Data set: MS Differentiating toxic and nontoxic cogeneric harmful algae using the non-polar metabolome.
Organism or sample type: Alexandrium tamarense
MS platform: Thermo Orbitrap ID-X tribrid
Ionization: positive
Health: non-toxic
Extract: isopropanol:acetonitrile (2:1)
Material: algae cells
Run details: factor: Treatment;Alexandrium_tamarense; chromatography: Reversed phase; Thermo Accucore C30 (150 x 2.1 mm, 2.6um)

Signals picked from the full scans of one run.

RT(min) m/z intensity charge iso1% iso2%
3.79 611.467 3.2e5 - - -
3.80 824.592 1.3e6 - - -
3.80 842.650 1.2e6 1 59 -
3.80 834.564 6.5e5 - - -
3.80 576.462 6.4e5 - - -
3.80 812.597 3.1e5 - - -
3.81 788.604 9.6e5 1 64 -
3.82 1624.188 1.4e6 - - -
3.84 173.449 2.1e6 - - -
3.84 687.534 1.0e6 - - -
3.84 795.191 7.4e5 - - -
3.84 1854.257 6.8e5 - - -
3.84 200.277 5.9e5 - - -
3.85 807.084 1.9e6 - - -
3.85 794.202 1.7e6 - - -
3.85 1612.694 1.4e6 - - -
3.85 808.099 9.5e5 - - -
3.85 1851.408 7.7e5 - - -
3.86 1612.194 1.7e6 - - -
3.86 799.595 9.4e5 - - -
3.86 200.276 6.8e5 - - -
3.87 173.448 2.7e6 - - -
3.87 692.531 1.5e6 1 54 -
3.87 1625.192 7.7e5 - - -
3.88 1609.185 1.8e6 1 103 -
3.88 1622.181 2.6e6 1 105 -
3.88 1500.169 1.5e6 1 85 -
3.88 1611.692 9.1e5 - - -
3.89 764.544 2.6e6 1 46 -
3.89 1481.069 2.6e6 1 71 49
3.90 831.570 7.9e5 - - -
3.90 841.638 5.8e5 - - -
3.91 745.502 1.8e6 1 44 -
3.91 768.578 1.6e6 1 60 -
3.91 728.567 1.1e6 1 37 -
3.91 769.565 8.9e5 - - -
3.91 446.420 7.9e5 - - -
3.91 782.593 6.4e5 - - -
3.91 718.547 6.3e5 - - -
3.91 790.560 5.6e5 - - -
3.91 744.599 5.1e5 - - -
3.92 726.531 1.2e6 - - -
3.92 690.509 8.5e5 - - -
3.92 1555.086 4.6e5 - - -
3.92 661.483 3.8e5 - - -
3.92 891.577 3.8e5 - - -
3.93 683.465 1.6e6 - - -
3.93 767.484 1.3e6 1 35 -
3.94 772.630 2.8e6 1 40 14
3.94 768.562 1.4e6 - - -
3.94 1626.127 3.9e5 - - -
3.95 706.541 1.8e6 1 55 15
3.95 773.518 7.2e5 - - -
3.95 1579.067 6.4e5 1 98 53
3.95 618.476 6.3e5 1 38 -
3.95 588.499 4.5e5 - - -
3.96 726.588 1.1e6 1 67 -
3.96 924.692 7.3e5 1 56 27
3.96 872.603 5.2e5 1 63 -
3.97 862.604 1.5e6 1 52 17
3.97 1651.111 1.4e6 1 88 54
3.97 772.573 8.7e5 1 50 -
3.97 858.645 8.4e5 1 71 -
3.97 861.510 7.1e5 1 55 18
3.97 1656.066 5.9e5 1 106 52
3.97 953.563 3.7e5 - - -
3.97 422.436 3.6e5 - - -
3.97 844.593 3.2e5 1 60 -
3.97 904.651 3.1e5 1 53 -
3.98 987.601 1.5e6 1 62 20
3.98 516.462 5.0e5 - - -
3.98 471.404 4.6e5 - - -
3.98 488.431 3.4e5 1 32 -
3.99 470.487 5.4e5 - - -
3.99 644.492 3.3e5 1 46 -
3.99 752.567 2.7e6 1 50 11
3.99 562.504 6.2e5 1 33 -
4.00 470.504 2.6e6 1 33 -
4.00 815.724 1.3e6 1 50 16
4.00 919.558 8.3e5 1 64 -
4.00 522.597 7.2e5 1 36 -
4.00 794.578 5.3e5 1 61 -
4.00 774.549 5.0e5 - - -
4.00 762.781 3.8e5 1 52 -
4.00 952.010 3.8e5 - - -
4.00 540.583 3.6e5 1 51 -
4.00 951.006 3.3e5 - - -
4.00 1242.989 3.2e5 1 38 -
4.01 786.588 2.2e6 1 52 12
4.01 936.991 1.3e6 1 59 20
4.01 498.536 1.3e6 1 35 -
4.01 871.868 1.3e6 1 46 25
4.01 1453.071 5.0e5 1 125 82
4.01 483.500 4.9e5 1 33 -
4.01 1297.310 3.8e5 - - -
4.02 447.428 2.2e6 1 31 5
4.02 469.484 2.1e6 1 31 -
4.02 860.588 1.9e6 1 50 -
4.02 1365.966 1.5e6 1 103 73
4.02 1028.632 4.8e5 1 77 -
4.02 963.509 3.4e5 1 77 -
4.02 1640.143 3.1e5 1 135 76
4.03 583.433 1.6e6 1 48 -
4.03 1007.873 1.0e6 1 65 34
4.03 654.509 7.7e5 1 47 -
4.03 606.509 3.3e5 1 32 -
4.03 808.570 3.1e5 1 52 -
4.04 822.586 9.9e5 - - -
4.04 842.650 6.6e5 1 69 18
4.04 633.449 4.0e5 1 63 -
4.05 749.518 2.6e6 1 52 10
4.05 628.494 1.4e6 1 48 10
4.05 867.568 4.6e5 - - -
4.05 1646.201 4.4e5 1 85 46
4.05 808.651 3.7e5 1 61 -
4.06 852.635 1.3e6 1 47 15
4.06 845.586 1.1e6 1 54 17
4.06 754.583 7.0e5 1 53 -
4.07 675.534 2.3e6 1 45 9
4.07 658.508 2.0e6 1 43 6
4.07 760.557 9.5e5 1 49 12
4.07 772.593 3.9e5 1 35 -
4.08 913.586 2.2e6 1 46 18
4.08 1194.818 1.4e6 1 81 35
4.09 752.604 9.8e5 1 48 9
4.09 1222.849 5.6e5 1 72 25
4.10 817.511 3.8e5 1 59 -
4.11 448.451 1.1e6 1 38 8
4.11 604.494 4.1e5 1 36 -
4.11 701.550 1.6e6 1 39 10
4.11 694.496 7.5e5 1 49 8
4.12 684.523 7.8e5 1 40 11
4.12 451.462 5.9e5 1 32 -
4.12 680.525 5.2e5 1 50 -
4.13 708.512 6.5e5 1 50 19
4.13 538.567 5.1e5 1 37 -
4.14 709.480 2.6e6 1 49 11
4.14 732.556 1.4e6 1 49 19
4.14 802.544 3.1e5 1 35 22
4.15 780.562 1.5e6 1 53 13
4.15 794.578 5.3e5 - - -
4.16 630.509 2.6e6 1 43 11
4.16 838.571 5.7e5 1 47 18
4.16 658.541 4.3e5 1 45 -
4.17 814.619 2.4e6 1 53 15
4.17 635.465 9.6e5 1 43 10
4.18 800.529 1.5e6 1 56 13
4.18 778.547 6.1e5 1 43 -
4.18 891.563 5.4e5 1 56 24
4.18 602.514 3.5e5 1 42 -
4.18 978.668 3.2e5 1 71 -
4.19 790.538 1.5e6 1 51 15
4.19 764.625 3.3e5 1 42 -
4.21 425.447 2.9e6 1 29 -
4.21 526.567 1.1e6 1 34 -
4.21 1000.723 1.1e6 1 69 28
4.21 930.645 9.9e5 1 56 19
4.21 1014.739 7.5e5 1 66 29
4.21 958.677 7.0e5 1 66 23
4.21 935.601 4.3e5 1 71 -
4.22 512.551 1.6e6 1 35 4
4.22 826.619 1.4e6 1 66 15
4.22 764.544 9.9e5 1 48 13
4.22 766.583 2.9e6 1 49 12
4.22 788.565 8.5e5 1 49 15
4.22 413.266 7.4e5 - - -
4.26 786.624 1.0e6 1 58 19
4.27 604.494 9.2e5 1 40 9
4.27 518.478 7.1e5 1 29 -
4.27 609.449 3.8e5 1 49 -
4.27 645.488 3.1e5 1 43 -
4.28 1347.971 1.5e6 1 110 51
4.28 707.536 1.4e6 1 46 13
4.28 663.499 9.6e5 1 45 7
4.28 701.454 8.0e5 1 64 11
4.28 802.619 6.1e5 1 54 15
4.28 479.392 5.3e5 - - -
4.28 335.258 5.1e5 1 19 -
4.28 1438.024 3.7e5 1 110 61
4.29 798.609 1.1e6 1 42 -
4.29 753.468 3.8e5 1 38 -
4.29 764.619 3.5e5 1 48 -
4.29 750.603 3.1e5 - - -
4.29 591.498 3.0e5 1 42 -
4.30 426.450 6.3e5 - - -
4.30 405.213 5.2e5 - - -
4.31 970.682 8.9e5 1 55 25
4.31 690.507 6.8e5 1 44 8
4.31 810.573 5.2e5 1 40 10
4.31 651.567 3.1e5 1 39 -
4.32 768.635 6.5e5 1 49 13
4.32 794.651 4.9e5 1 75 25
4.33 393.298 3.1e5 - - -
4.34 672.523 2.4e6 1 45 9
4.34 716.523 1.1e6 1 47 11
4.34 694.505 5.1e5 1 26 -
4.34 416.373 4.9e5 1 30 -
4.34 437.345 3.9e5 - - -
4.34 716.487 3.2e5 1 51 -
4.35 668.619 1.6e6 1 45 11
